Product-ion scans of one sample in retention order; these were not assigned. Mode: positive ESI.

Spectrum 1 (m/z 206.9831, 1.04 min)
strong (>30%): 206.9818 152.9542 189.0715 148.9404 182.9790 145.0882 189.9685 162.0094 148.0712 145.0210

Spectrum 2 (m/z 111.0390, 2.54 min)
strong (>30%): 79.0176 91.0261 108.0164 100.0315 97.0336
medium (5-30%): 108.9028

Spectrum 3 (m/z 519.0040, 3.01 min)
strong (>30%): 507.5023 498.4876 516.4963
medium (5-30%): 288.9544 519.0070 395.4774 232.9214 293.8975 321.9319 302.0696

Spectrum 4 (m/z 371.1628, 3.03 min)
strong (>30%): 348.1614
medium (5-30%): 348.6629 251.0789 277.0956 349.1615 233.0698 337.6725 338.1697 259.0789 207.0527

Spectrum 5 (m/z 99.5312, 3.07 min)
strong (>30%): 79.0194 97.0295 88.0233

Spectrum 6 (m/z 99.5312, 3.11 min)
strong (>30%): 97.0280 88.0214 79.0172
medium (5-30%): 89.0271

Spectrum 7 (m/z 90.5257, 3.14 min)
strong (>30%): 88.0243 79.0106
medium (5-30%): 88.9632

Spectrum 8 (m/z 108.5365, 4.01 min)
strong (>30%): 88.0215 79.0163
medium (5-30%): 97.0136 97.0282 89.9656 86.0084 91.1030 90.9384

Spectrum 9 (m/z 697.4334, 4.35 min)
strong (>30%): 697.4364
medium (5-30%): 177.1138 374.1977
weak (<5%): 168.1035 633.2576 539.8137 694.2041 89.0605 265.1636 393.3295

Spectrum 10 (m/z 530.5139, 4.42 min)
strong (>30%): 507.4958 498.5163 498.4816 297.0497 368.8722 229.9229 414.1964 321.9245 377.3341 378.1467

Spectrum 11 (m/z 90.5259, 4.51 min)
strong (>30%): 88.0227 88.5225 79.0159 90.5235

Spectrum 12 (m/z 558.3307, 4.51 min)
strong (>30%): 558.3318
medium (5-30%): 103.0741 555.8375 555.3140 147.0994 556.3382
weak (<5%): 158.0907 507.5011 104.1113 537.2511

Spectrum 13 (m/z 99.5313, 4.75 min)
strong (>30%): 88.0229
medium (5-30%): 79.0175 97.0278 80.9975 89.0262

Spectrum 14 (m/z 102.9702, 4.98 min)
strong (>30%): 84.9578 88.0251 79.0181
medium (5-30%): 81.0508

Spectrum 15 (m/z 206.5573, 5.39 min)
strong (>30%): 105.0331 197.0125
medium (5-30%): 160.9888 195.0492 188.1095 204.0533 188.9743 95.0830 179.0060 170.9592

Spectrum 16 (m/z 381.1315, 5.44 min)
strong (>30%): 381.1284
medium (5-30%): 379.2401 341.1273 342.1346 365.1431 305.1067 361.1396 358.8718 118.0690 293.8795

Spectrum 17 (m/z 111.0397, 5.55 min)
strong (>30%): 88.0239 79.0175 99.0153
medium (5-30%): 97.0312 100.0346 82.0175 98.1255
weak (<5%): 87.1156

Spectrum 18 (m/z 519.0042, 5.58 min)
strong (>30%): 507.4971 517.3027 498.4946
medium (5-30%): 516.5045 133.0839 117.0943 489.5147 508.0030 415.4630 175.0219

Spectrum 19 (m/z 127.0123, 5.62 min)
strong (>30%): 118.0073 84.9598 109.0043 89.9375
medium (5-30%): 106.0511

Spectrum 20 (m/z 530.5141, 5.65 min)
strong (>30%): 507.5019 467.7868 228.1444 339.2151 435.1918 103.0757 359.9131 253.9067 372.2468
medium (5-30%): 498.6832

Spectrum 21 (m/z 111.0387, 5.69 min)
strong (>30%): 88.0215 100.0313
medium (5-30%): 91.0289 87.0019 97.0308 101.1295 100.0133
weak (<5%): 96.0180

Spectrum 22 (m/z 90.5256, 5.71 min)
strong (>30%): 88.0224
medium (5-30%): 79.0185 88.0800

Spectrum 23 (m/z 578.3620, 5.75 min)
strong (>30%): 578.3658
medium (5-30%): 576.3326 117.0907 324.1855 147.1043 575.3350 103.0744 131.1288 269.1481 226.1117

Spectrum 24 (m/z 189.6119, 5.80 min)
strong (>30%): 170.9644 168.0155 125.0078 178.0435 143.9950 167.9419
medium (5-30%): 156.1507 178.9712

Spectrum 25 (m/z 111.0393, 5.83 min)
strong (>30%): 88.0225 97.0267 79.0198 99.0124 100.0323 96.0079 87.0017
medium (5-30%): 103.0107 97.9862 82.9542

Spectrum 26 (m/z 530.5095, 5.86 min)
strong (>30%): 117.0881 119.0701 517.5102 507.5269 107.0857 238.8864 356.3253 205.0473 83.0880 89.0597

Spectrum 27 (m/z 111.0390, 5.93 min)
strong (>30%): 90.5252 99.5302 100.5330 108.5390 88.0244
medium (5-30%): 107.4316 108.6911 97.9144

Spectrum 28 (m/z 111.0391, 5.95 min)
strong (>30%): 88.0242 105.0152
medium (5-30%): 100.9938 91.0241 88.0685 92.1035

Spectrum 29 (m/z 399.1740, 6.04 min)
strong (>30%): 399.1773 301.2086
medium (5-30%): 381.1572 319.2093 243.1620 305.8596 181.0868 337.1985 382.1697 275.1634

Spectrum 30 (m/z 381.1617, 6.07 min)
strong (>30%): 381.1654 301.2037 319.2101 243.1582
medium (5-30%): 305.1504 153.1182 261.1744 323.3965 370.8972 205.0865

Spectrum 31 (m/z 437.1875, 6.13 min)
strong (>30%): 437.1877
medium (5-30%): 375.2444 287.1925 331.2190 243.1656 357.2345
weak (<5%): 376.2503 261.1756 279.1848 419.1728

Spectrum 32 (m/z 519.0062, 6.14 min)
strong (>30%): 507.4944 498.5003 516.5068
medium (5-30%): 442.1235 443.4907 507.6127 442.8009 433.9445 517.3001 509.5045

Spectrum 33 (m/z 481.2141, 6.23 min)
strong (>30%): 481.2130
medium (5-30%): 419.2697 401.2592 243.1592 375.2430 261.1712
weak (<5%): 420.2659 225.1570 305.1995 241.1419

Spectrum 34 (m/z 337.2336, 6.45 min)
strong (>30%): 337.2322
medium (5-30%): 135.1170 107.0878 201.0435 310.9027 327.0814 321.3653 176.0795 163.1481 290.8975

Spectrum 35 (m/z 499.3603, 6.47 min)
strong (>30%): 499.3604
weak (<5%): 133.0856 388.1017 177.1138 251.0756 467.1749 490.3347 333.1842 355.7190 177.0900

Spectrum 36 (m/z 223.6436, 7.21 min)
strong (>30%): 149.0139 131.0045 215.1348 179.1797 221.1523 212.1408 207.2110 123.1145 203.7607 194.1207

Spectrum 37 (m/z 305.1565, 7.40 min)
strong (>30%): 305.1583
medium (5-30%): 97.9960 237.1794 90.9915
weak (<5%): 234.7635

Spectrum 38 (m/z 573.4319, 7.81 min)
strong (>30%): 573.4310
medium (5-30%): 571.4171
weak (<5%): 544.3007 570.3918 539.3723 454.3271 311.2935 85.1002 343.8280 117.9756

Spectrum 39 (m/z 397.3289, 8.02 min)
strong (>30%): 397.3273
medium (5-30%): 379.3034 374.1910 318.8109 173.1158 211.1577 300.0649 267.1448 351.1938
weak (<5%): 352.3599

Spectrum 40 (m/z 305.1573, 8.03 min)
strong (>30%): 305.1565
medium (5-30%): 280.9126 111.1157 178.1296
weak (<5%): 238.9212 303.1470 171.1386 251.8449

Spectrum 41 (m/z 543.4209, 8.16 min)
strong (>30%): 543.4214
medium (5-30%): 463.4088 167.1138 532.5090 367.2579 250.8811 328.2093
weak (<5%): 485.3230 301.0279 409.3339

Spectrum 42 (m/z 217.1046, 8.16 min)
strong (>30%): 217.1036
medium (5-30%): 200.9291
weak (<5%): 89.4100 112.2871 187.6940

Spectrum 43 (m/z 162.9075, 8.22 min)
strong (>30%): 162.9085
medium (5-30%): 95.0470 159.9742 75.0780

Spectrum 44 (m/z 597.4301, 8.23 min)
strong (>30%): 597.4333
medium (5-30%): 177.1150 311.8578 405.3279 487.3215 261.1238 117.0880 191.8977 582.3145
weak (<5%): 311.3015

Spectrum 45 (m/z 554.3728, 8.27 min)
strong (>30%): 554.3724
medium (5-30%): 133.0851 551.3854 144.0718 145.1031 416.8557 528.5015 522.3808 109.0985 528.1305

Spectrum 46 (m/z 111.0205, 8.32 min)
strong (>30%): 90.9404

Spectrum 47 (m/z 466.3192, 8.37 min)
strong (>30%): 422.7979 389.3264 449.4188 184.8947 240.9714 448.8109 375.2112 418.7489 398.9368 280.9049

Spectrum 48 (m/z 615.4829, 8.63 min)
strong (>30%): 615.4792
medium (5-30%): 612.4496 259.2556 89.1119 331.1735 580.7185 596.7444 533.3334 484.7688 599.3852

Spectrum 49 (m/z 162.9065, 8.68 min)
strong (>30%): 147.0896 121.0779

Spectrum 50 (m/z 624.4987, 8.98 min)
strong (>30%): 624.4985
medium (5-30%): 308.2222 145.1077 376.2853 103.0766 438.2296 402.3411 622.5416 606.6139 540.7457

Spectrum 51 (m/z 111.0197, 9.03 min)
strong (>30%): 105.4410

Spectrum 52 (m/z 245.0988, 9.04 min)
strong (>30%): 245.0957
medium (5-30%): 176.0638 204.1373 85.0659 107.9694 162.0645 211.1090 124.0874 226.1184
weak (<5%): 194.2037

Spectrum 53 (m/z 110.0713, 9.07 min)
strong (>30%): 110.0740
medium (5-30%): 82.0607

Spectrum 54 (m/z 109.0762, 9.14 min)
strong (>30%): 109.0787

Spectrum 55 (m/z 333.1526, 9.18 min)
strong (>30%): 331.2096 333.1570
medium (5-30%): 286.1817 113.0734 264.7832

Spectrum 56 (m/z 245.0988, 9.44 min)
strong (>30%): 245.0998
medium (5-30%): 198.9952 87.9771 204.9927
weak (<5%): 154.9423 80.9762 112.9649 117.1206 236.0441

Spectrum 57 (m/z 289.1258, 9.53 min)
strong (>30%): 289.1294
medium (5-30%): 162.9986 287.1783 174.9688 211.2056 241.9199
weak (<5%): 222.9776

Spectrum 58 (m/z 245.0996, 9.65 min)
strong (>30%): 245.1027
medium (5-30%): 124.0833 177.1212 158.9739
weak (<5%): 115.9445 207.0811

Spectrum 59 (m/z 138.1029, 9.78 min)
strong (>30%): 138.1013
medium (5-30%): 110.0692

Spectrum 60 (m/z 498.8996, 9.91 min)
strong (>30%): 322.8666 226.9566 90.9772 436.8621 240.9208 294.9419
medium (5-30%): 390.8716 453.8612 368.8740 300.8875

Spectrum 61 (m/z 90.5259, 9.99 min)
strong (>30%): 88.0227
medium (5-30%): 79.0192

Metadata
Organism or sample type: Homo sapiens
Acquired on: maXis
Preparation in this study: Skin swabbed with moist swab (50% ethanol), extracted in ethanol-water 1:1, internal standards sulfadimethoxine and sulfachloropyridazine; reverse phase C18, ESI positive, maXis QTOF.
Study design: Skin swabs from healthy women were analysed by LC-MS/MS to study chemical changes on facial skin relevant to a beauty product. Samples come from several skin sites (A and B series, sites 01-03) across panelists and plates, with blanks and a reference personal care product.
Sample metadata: method: C18 reverse phase, ESI positive, maXis; extract: ethanol-water 1:1; material: facial skin swab; clinical group: healthy
Data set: Shiseido skin samples
